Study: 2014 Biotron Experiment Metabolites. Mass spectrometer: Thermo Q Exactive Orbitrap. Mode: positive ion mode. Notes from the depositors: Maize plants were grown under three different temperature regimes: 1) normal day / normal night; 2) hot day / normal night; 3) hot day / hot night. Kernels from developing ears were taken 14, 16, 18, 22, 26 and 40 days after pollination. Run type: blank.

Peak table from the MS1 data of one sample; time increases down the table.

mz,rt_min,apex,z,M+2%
93.016,5.74,9.2e4,-,-
223.963,5.74,9.1e4,-,-
89.035,5.75,1.1e5,-,-
174.088,5.75,5.7e4,-,-
146.030,5.77,4.9e4,-,-
90.020,5.78,3.6e4,-,-
81.521,5.80,3.9e5,-,-
159.149,5.82,8.0e4,-,-
176.972,5.83,3.8e5,-,-
139.050,5.83,4.3e4,-,-
181.993,5.84,8.1e4,-,-
241.974,5.84,3.6e4,-,-
81.521,5.85,4.0e5,-,-
202.191,5.85,5.2e4,-,-
164.030,5.85,9.9e4,-,-
81.521,5.88,3.0e5,-,-
158.964,5.88,6.4e4,-,-
200.996,5.88,8.7e4,-,-
104.524,5.89,1.2e5,-,-
213.018,5.90,2.0e5,-,-
166.981,5.90,4.2e4,-,-
157.086,5.90,4.0e4,-,-
167.977,5.91,4.3e5,-,-
120.024,5.91,2.7e5,-,-
140.982,5.91,2.1e5,-,-
129.053,5.91,1.3e5,-,-
204.967,5.91,7.5e4,-,-
169.974,5.91,3.9e4,-,-
130.967,5.91,5.9e4,-,-
207.985,5.91,4.3e4,-,-
99.014,5.93,4.3e4,-,-
180.990,5.94,2.7e5,-,-
195.969,5.94,1.6e5,-,-
107.071,5.94,5.4e4,-,-
81.521,5.94,4.0e5,-,-
148.019,5.94,2.3e5,-,-
131.975,5.94,1.1e5,-,-
178.009,5.94,6.4e4,-,-
76.040,5.95,1.4e5,-,-
119.090,5.95,1.2e5,-,-
